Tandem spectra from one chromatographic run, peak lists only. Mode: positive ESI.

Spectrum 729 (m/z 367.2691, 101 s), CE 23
Mz: 367.268, height: 1.00
Mz: 228.965, height: 0.51
Mz: 160.043, height: 0.47
Mz: 305.098, height: 0.33
Mz: 93.056, height: 0.29
Mz: 98.957, height: 0.28
Mz: 166.805, height: 0.28
Mz: 335.315, height: 0.28
Mz: 94.875, height: 0.25

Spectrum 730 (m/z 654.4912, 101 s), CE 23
Mz: 112.896, height: 1.00
Mz: 288.770, height: 0.57
Mz: 274.721, height: 0.47
Mz: 529.796, height: 0.46
Mz: 126.832, height: 0.41

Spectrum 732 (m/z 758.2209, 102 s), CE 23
Mz: 299.062, height: 1.00
Mz: 429.088, height: 0.65
Mz: 503.106, height: 0.55
Mz: 355.069, height: 0.48
Mz: 415.037, height: 0.43
Mz: 281.051, height: 0.37
Mz: 359.028, height: 0.31
Mz: 239.095, height: 0.19
Mz: 221.084, height: 0.15
Mz: 341.018, height: 0.12

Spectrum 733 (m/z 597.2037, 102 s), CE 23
Mz: 597.203, height: 1.00
Mz: 228.965, height: 0.01
Mz: 112.896, height: 0.01
Mz: 178.828, height: 0.01
Mz: 250.006, height: 0.01
Mz: 216.995, height: 0.01
Mz: 433.118, height: 0.01
Mz: 451.929, height: 0.01

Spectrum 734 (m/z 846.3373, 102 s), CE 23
Mz: 112.896, height: 1.00
Mz: 114.893, height: 0.47
Mz: 538.576, height: 0.36
Mz: 420.661, height: 0.27
Mz: 422.658, height: 0.17
Mz: 202.089, height: 0.17
Mz: 228.965, height: 0.17
Mz: 596.531, height: 0.16
Mz: 536.580, height: 0.15
Mz: 496.589, height: 0.15

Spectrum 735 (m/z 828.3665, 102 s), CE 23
Mz: 112.896, height: 1.00
Mz: 114.893, height: 0.24
Mz: 522.600, height: 0.21
Mz: 520.603, height: 0.21
Mz: 404.687, height: 0.20
Mz: 594.536, height: 0.19
Mz: 596.533, height: 0.17
Mz: 420.660, height: 0.16
Mz: 536.577, height: 0.15
Mz: 202.089, height: 0.14

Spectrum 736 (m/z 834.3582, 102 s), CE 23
Mz: 112.896, height: 1.00
Mz: 114.893, height: 0.64
Mz: 355.070, height: 0.63
Mz: 356.071, height: 0.29
Mz: 524.597, height: 0.29
Mz: 357.069, height: 0.28
Mz: 299.063, height: 0.26
Mz: 540.573, height: 0.22
Mz: 600.529, height: 0.21
Mz: 614.689, height: 0.17

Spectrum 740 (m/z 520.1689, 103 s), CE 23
Mz: 520.168, height: 1.00
Mz: 228.970, height: 0.02
Mz: 66.015, height: 0.02
Mz: 112.896, height: 0.02
Mz: 313.246, height: 0.02
Mz: 450.324, height: 0.02

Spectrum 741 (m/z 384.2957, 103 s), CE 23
Mz: 202.089, height: 1.00
Mz: 225.037, height: 0.52
Mz: 262.227, height: 0.49
Mz: 213.077, height: 0.48
Mz: 289.319, height: 0.47
Mz: 234.819, height: 0.47
Mz: 270.932, height: 0.46

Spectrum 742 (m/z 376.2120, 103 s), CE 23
Mz: 189.238, height: 1.00
Mz: 273.865, height: 0.95
Mz: 372.197, height: 0.91
Mz: 154.972, height: 0.78
Mz: 69.993, height: 0.76

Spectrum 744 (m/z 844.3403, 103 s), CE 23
Mz: 112.896, height: 1.00
Mz: 114.894, height: 0.25
Mz: 420.660, height: 0.19
Mz: 536.577, height: 0.19
Mz: 202.089, height: 0.14
Mz: 612.507, height: 0.13
Mz: 596.532, height: 0.12
Mz: 594.535, height: 0.09
Mz: 89.013, height: 0.09
Mz: 418.660, height: 0.09

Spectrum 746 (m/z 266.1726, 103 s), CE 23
Mz: 266.173, height: 1.00
Mz: 228.967, height: 0.03
Mz: 164.052, height: 0.02
Mz: 207.023, height: 0.02
Mz: 262.850, height: 0.02

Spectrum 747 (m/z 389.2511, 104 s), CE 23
Mz: 389.251, height: 1.00
Mz: 228.969, height: 0.03
Mz: 311.135, height: 0.03
Mz: 281.023, height: 0.03
Mz: 147.080, height: 0.03
Mz: 62.056, height: 0.02
Mz: 166.189, height: 0.02

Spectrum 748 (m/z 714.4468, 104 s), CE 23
Mz: 202.089, height: 1.00
Mz: 112.896, height: 0.85
Mz: 114.893, height: 0.77
Mz: 286.256, height: 0.66
Mz: 609.976, height: 0.54
Mz: 276.105, height: 0.52
Mz: 454.315, height: 0.52
Mz: 543.698, height: 0.51
Mz: 191.069, height: 0.49
Mz: 535.892, height: 0.49

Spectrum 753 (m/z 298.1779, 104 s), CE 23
Mz: 228.962, height: 1.00
Mz: 228.975, height: 0.53
Mz: 223.837, height: 0.43
Mz: 136.026, height: 0.41

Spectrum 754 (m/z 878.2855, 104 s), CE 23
Mz: 112.896, height: 1.00
Mz: 114.893, height: 0.37
Mz: 494.592, height: 0.18
Mz: 96.126, height: 0.16
Mz: 439.499, height: 0.16
Mz: 575.923, height: 0.15
Mz: 534.757, height: 0.14
Mz: 320.718, height: 0.14
Mz: 317.906, height: 0.13

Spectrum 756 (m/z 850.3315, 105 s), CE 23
Mz: 112.896, height: 1.00
Mz: 114.893, height: 0.68
Mz: 540.571, height: 0.24
Mz: 538.574, height: 0.20
Mz: 420.658, height: 0.16
Mz: 546.606, height: 0.14
Mz: 598.526, height: 0.14
Mz: 422.657, height: 0.14
Mz: 407.451, height: 0.13
Mz: 624.363, height: 0.13

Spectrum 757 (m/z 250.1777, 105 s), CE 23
Mz: 250.178, height: 1.00
Mz: 112.842, height: 0.02
Mz: 171.999, height: 0.02
Mz: 167.036, height: 0.02

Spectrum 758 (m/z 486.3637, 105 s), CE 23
Mz: 112.028, height: 1.00
Mz: 225.776, height: 0.84
Mz: 387.716, height: 0.79
Mz: 59.888, height: 0.71

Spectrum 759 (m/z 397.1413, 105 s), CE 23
Mz: 228.965, height: 1.00
Mz: 299.206, height: 0.52
Mz: 79.907, height: 0.51
Mz: 140.091, height: 0.49

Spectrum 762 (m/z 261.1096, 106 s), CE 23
Mz: 261.110, height: 1.00
Mz: 208.973, height: 0.02
Mz: 203.070, height: 0.02
Mz: 243.215, height: 0.02
Mz: 101.039, height: 0.02

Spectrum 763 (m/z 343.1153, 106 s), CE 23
Mz: 202.089, height: 1.00
Mz: 341.399, height: 0.67
Mz: 343.116, height: 0.64
Mz: 141.053, height: 0.62
Mz: 62.987, height: 0.57
Mz: 180.181, height: 0.55
Mz: 62.066, height: 0.53
Mz: 334.010, height: 0.52
Mz: 341.424, height: 0.49

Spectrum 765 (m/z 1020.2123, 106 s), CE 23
Mz: 112.896, height: 1.00
Mz: 114.893, height: 0.48
Mz: 594.539, height: 0.16
Mz: 596.533, height: 0.16
Mz: 714.451, height: 0.15
Mz: 578.561, height: 0.14
Mz: 536.579, height: 0.12
Mz: 199.968, height: 0.11
Mz: 289.894, height: 0.11
Mz: 238.228, height: 0.10

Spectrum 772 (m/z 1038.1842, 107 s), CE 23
Mz: 112.896, height: 1.00
Mz: 114.893, height: 0.38
Mz: 596.530, height: 0.14
Mz: 598.527, height: 0.13
Mz: 739.020, height: 0.13
Mz: 117.150, height: 0.12
Mz: 943.579, height: 0.11
Mz: 277.904, height: 0.11
Mz: 483.588, height: 0.10
Mz: 666.880, height: 0.10

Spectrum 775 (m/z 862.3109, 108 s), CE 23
Mz: 112.896, height: 1.00
Mz: 114.893, height: 0.37
Mz: 612.505, height: 0.13
Mz: 494.590, height: 0.12
Mz: 422.657, height: 0.11
Mz: 554.550, height: 0.10
Mz: 442.097, height: 0.08

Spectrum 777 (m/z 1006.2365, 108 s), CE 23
Mz: 112.896, height: 1.00
Mz: 114.893, height: 0.35
Mz: 202.089, height: 0.24
Mz: 228.969, height: 0.19
Mz: 698.471, height: 0.15
Mz: 205.908, height: 0.14
Mz: 919.003, height: 0.14
Mz: 715.497, height: 0.14
Mz: 894.877, height: 0.13
Mz: 341.307, height: 0.12

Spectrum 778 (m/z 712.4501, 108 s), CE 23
Mz: 202.078, height: 1.00
Mz: 112.896, height: 0.40
Mz: 114.893, height: 0.22
Mz: 675.241, height: 0.16
Mz: 420.876, height: 0.16
Mz: 280.834, height: 0.14
Mz: 379.916, height: 0.14
Mz: 300.791, height: 0.14

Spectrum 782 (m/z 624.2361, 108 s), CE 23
Mz: 228.962, height: 1.00
Mz: 366.730, height: 0.79
Mz: 65.961, height: 0.63
Mz: 308.059, height: 0.62

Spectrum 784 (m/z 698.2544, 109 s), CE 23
Mz: 112.896, height: 1.00
Mz: 295.103, height: 0.84
Mz: 567.311, height: 0.65
Mz: 126.077, height: 0.58
Mz: 345.908, height: 0.57
Mz: 337.184, height: 0.55

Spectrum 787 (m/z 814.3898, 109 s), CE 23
Mz: 112.896, height: 1.00
Mz: 202.078, height: 0.77
Mz: 114.893, height: 0.38
Mz: 580.560, height: 0.37
Mz: 522.600, height: 0.34
Mz: 448.669, height: 0.30
Mz: 524.598, height: 0.23
Mz: 272.795, height: 0.21
Mz: 520.606, height: 0.21
Mz: 286.771, height: 0.19

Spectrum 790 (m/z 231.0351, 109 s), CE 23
Mz: 231.035, height: 1.00
Mz: 217.019, height: 0.91
Mz: 179.131, height: 0.25
Mz: 162.033, height: 0.25

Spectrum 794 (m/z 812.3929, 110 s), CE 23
Mz: 112.896, height: 1.00
Mz: 446.671, height: 0.33
Mz: 114.893, height: 0.33
Mz: 520.602, height: 0.31
Mz: 580.560, height: 0.30
Mz: 522.599, height: 0.26
Mz: 578.562, height: 0.26
Mz: 562.588, height: 0.25
Mz: 228.970, height: 0.21
Mz: 288.770, height: 0.21

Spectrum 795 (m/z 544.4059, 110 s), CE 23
Mz: 512.950, height: 1.00
Mz: 228.971, height: 0.51
Mz: 371.733, height: 0.43
Mz: 57.908, height: 0.43

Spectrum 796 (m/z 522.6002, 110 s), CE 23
Mz: 486.186, height: 1.00
Mz: 216.075, height: 1.00
Mz: 56.968, height: 0.99

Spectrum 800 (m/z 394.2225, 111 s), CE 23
Mz: 228.965, height: 1.00
Mz: 130.159, height: 0.85
Mz: 287.195, height: 0.76
Mz: 215.007, height: 0.74
Mz: 110.867, height: 0.72
Mz: 296.711, height: 0.71
Mz: 70.884, height: 0.65

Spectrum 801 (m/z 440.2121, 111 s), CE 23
Mz: 440.212, height: 1.00
Mz: 202.066, height: 0.02
Mz: 303.234, height: 0.01
Mz: 88.899, height: 0.01
Mz: 99.118, height: 0.01
Mz: 297.934, height: 0.01

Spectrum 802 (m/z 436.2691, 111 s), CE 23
Mz: 202.089, height: 1.00
Mz: 105.019, height: 0.57
Mz: 347.916, height: 0.49
Mz: 234.872, height: 0.48
Mz: 81.995, height: 0.46
Mz: 107.019, height: 0.45
Mz: 118.983, height: 0.44

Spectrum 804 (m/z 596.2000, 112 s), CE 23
Mz: 596.199, height: 1.00
Mz: 228.968, height: 0.01
Mz: 202.089, height: 0.01

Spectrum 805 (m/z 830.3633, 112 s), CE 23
Mz: 112.896, height: 1.00
Mz: 114.893, height: 0.43
Mz: 522.600, height: 0.23
Mz: 596.531, height: 0.20
Mz: 406.682, height: 0.19
Mz: 536.580, height: 0.17
Mz: 228.969, height: 0.17
Mz: 404.686, height: 0.15
Mz: 286.771, height: 0.15
Mz: 288.770, height: 0.14

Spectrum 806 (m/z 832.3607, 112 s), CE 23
Mz: 355.070, height: 1.00
Mz: 112.896, height: 0.69
Mz: 114.893, height: 0.36
Mz: 299.062, height: 0.32
Mz: 239.095, height: 0.18
Mz: 522.601, height: 0.18
Mz: 524.600, height: 0.14
Mz: 288.769, height: 0.12
Mz: 406.682, height: 0.11
Mz: 281.053, height: 0.11

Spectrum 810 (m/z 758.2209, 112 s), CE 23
Mz: 299.061, height: 1.00
Mz: 503.108, height: 0.57
Mz: 429.089, height: 0.48
Mz: 415.036, height: 0.47
Mz: 281.051, height: 0.43
Mz: 355.070, height: 0.37
Mz: 359.029, height: 0.36
Mz: 239.095, height: 0.15
Mz: 149.045, height: 0.13
Mz: 167.055, height: 0.13

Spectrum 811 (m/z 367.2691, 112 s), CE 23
Mz: 367.268, height: 1.00
Mz: 202.090, height: 0.42
Mz: 112.896, height: 0.21
Mz: 67.993, height: 0.20
Mz: 363.145, height: 0.20

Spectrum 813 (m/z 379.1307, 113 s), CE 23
Mz: 346.975, height: 1.00
Mz: 228.971, height: 0.95
Mz: 61.998, height: 0.47
Mz: 180.095, height: 0.44
Mz: 228.958, height: 0.44
Mz: 130.950, height: 0.42
Mz: 99.118, height: 0.41
Mz: 254.777, height: 0.41

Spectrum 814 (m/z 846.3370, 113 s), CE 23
Mz: 112.896, height: 1.00
Mz: 114.893, height: 0.33
Mz: 420.659, height: 0.23
Mz: 202.089, height: 0.19
Mz: 538.573, height: 0.19
Mz: 422.658, height: 0.15
Mz: 404.685, height: 0.12
Mz: 594.529, height: 0.10
Mz: 494.593, height: 0.10
Mz: 235.103, height: 0.09

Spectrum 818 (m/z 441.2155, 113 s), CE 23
Mz: 441.218, height: 1.00
Mz: 202.066, height: 0.03
Mz: 228.961, height: 0.03
Mz: 228.973, height: 0.02
Mz: 410.741, height: 0.02
Mz: 213.038, height: 0.02
Mz: 289.710, height: 0.01
Mz: 420.489, height: 0.01
Mz: 359.865, height: 0.01
Mz: 185.071, height: 0.01

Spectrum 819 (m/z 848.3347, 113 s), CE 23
Mz: 112.896, height: 1.00
Mz: 114.893, height: 0.38
Mz: 538.576, height: 0.20
Mz: 228.960, height: 0.18
Mz: 228.973, height: 0.15
Mz: 556.546, height: 0.12
Mz: 290.766, height: 0.11
Mz: 288.772, height: 0.10
Mz: 838.532, height: 0.10
Mz: 598.531, height: 0.10

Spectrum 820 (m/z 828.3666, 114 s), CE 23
Mz: 112.896, height: 1.00
Mz: 114.893, height: 0.33
Mz: 404.685, height: 0.23
Mz: 594.535, height: 0.23
Mz: 536.579, height: 0.20
Mz: 520.601, height: 0.19
Mz: 578.561, height: 0.15
Mz: 96.922, height: 0.14
Mz: 518.605, height: 0.13
Mz: 288.769, height: 0.13

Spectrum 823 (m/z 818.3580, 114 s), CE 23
Mz: 113.060, height: 1.00
Mz: 112.896, height: 0.23
Mz: 114.893, height: 0.15
Mz: 729.313, height: 0.14
Mz: 173.097, height: 0.08
Mz: 305.155, height: 0.08
Mz: 403.177, height: 0.07
Mz: 584.555, height: 0.06
Mz: 165.133, height: 0.06
Mz: 659.802, height: 0.06

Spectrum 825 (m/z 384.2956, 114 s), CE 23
Mz: 228.965, height: 1.00
Mz: 202.089, height: 0.95
Mz: 113.065, height: 0.52
Mz: 137.850, height: 0.43
Mz: 128.033, height: 0.42
Mz: 148.864, height: 0.42

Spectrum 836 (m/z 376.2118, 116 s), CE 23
Mz: 228.966, height: 1.00
Mz: 71.049, height: 0.89
Mz: 314.179, height: 0.84
Mz: 75.986, height: 0.72
Mz: 90.912, height: 0.72
Mz: 66.979, height: 0.69
Mz: 69.949, height: 0.66

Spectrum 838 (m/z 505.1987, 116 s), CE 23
Mz: 325.082, height: 1.00
Mz: 498.789, height: 0.96
Mz: 438.953, height: 0.93
Mz: 192.204, height: 0.89
Mz: 293.969, height: 0.87
Mz: 123.924, height: 0.86
Mz: 86.866, height: 0.82
Mz: 174.834, height: 0.80

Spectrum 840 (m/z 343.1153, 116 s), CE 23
Mz: 343.115, height: 1.00
Mz: 214.947, height: 0.43
Mz: 77.989, height: 0.42
Mz: 161.202, height: 0.42
Mz: 79.015, height: 0.38
Mz: 266.329, height: 0.37

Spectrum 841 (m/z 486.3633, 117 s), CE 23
Mz: 202.089, height: 1.00
Mz: 150.857, height: 0.62
Mz: 364.884, height: 0.59
Mz: 356.278, height: 0.58
Mz: 396.075, height: 0.58
Mz: 155.020, height: 0.57

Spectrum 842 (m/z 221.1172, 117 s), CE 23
Mz: 221.117, height: 1.00
Mz: 125.119, height: 0.02

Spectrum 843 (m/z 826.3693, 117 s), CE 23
Mz: 112.896, height: 1.00
Mz: 228.965, height: 0.21
Mz: 420.661, height: 0.20
Mz: 592.540, height: 0.18
Mz: 392.010, height: 0.16
Mz: 385.388, height: 0.15
Mz: 134.890, height: 0.14
Mz: 287.808, height: 0.13

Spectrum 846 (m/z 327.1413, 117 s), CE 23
Mz: 327.141, height: 1.00
Mz: 271.078, height: 0.01

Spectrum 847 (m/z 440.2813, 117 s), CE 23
Mz: 311.129, height: 1.00
Mz: 440.276, height: 0.11
Mz: 228.971, height: 0.08
Mz: 64.063, height: 0.06
Mz: 71.059, height: 0.05
Mz: 218.165, height: 0.05
Mz: 127.037, height: 0.05
Mz: 60.007, height: 0.05
Mz: 50.058, height: 0.05

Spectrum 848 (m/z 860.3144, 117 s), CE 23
Mz: 112.896, height: 1.00
Mz: 114.893, height: 0.33
Mz: 202.089, height: 0.26
Mz: 552.549, height: 0.23
Mz: 348.377, height: 0.17
Mz: 139.859, height: 0.15
Mz: 338.759, height: 0.15
Mz: 303.008, height: 0.14

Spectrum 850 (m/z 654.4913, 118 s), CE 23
Mz: 202.089, height: 1.00
Mz: 449.405, height: 0.67
Mz: 406.828, height: 0.63
Mz: 188.968, height: 0.62
Mz: 103.940, height: 0.62
Mz: 72.982, height: 0.58
Mz: 99.890, height: 0.55
Mz: 264.007, height: 0.55
Mz: 183.013, height: 0.53

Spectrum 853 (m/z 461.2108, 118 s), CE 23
Mz: 461.211, height: 1.00
Mz: 112.895, height: 0.02
Mz: 240.157, height: 0.02
Mz: 228.964, height: 0.01
Mz: 438.668, height: 0.01

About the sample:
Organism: Homo sapiens
Instrument: Thermo Orbitrap Exploris 240
Preparation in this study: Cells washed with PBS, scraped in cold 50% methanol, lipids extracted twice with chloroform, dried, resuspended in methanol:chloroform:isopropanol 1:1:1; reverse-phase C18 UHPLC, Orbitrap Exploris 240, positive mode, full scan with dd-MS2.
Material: cultured fibroblast cells
Strain: HFF-hTERT fibroblasts
Treatment: mock infection
Time: 72 hours post infection
Run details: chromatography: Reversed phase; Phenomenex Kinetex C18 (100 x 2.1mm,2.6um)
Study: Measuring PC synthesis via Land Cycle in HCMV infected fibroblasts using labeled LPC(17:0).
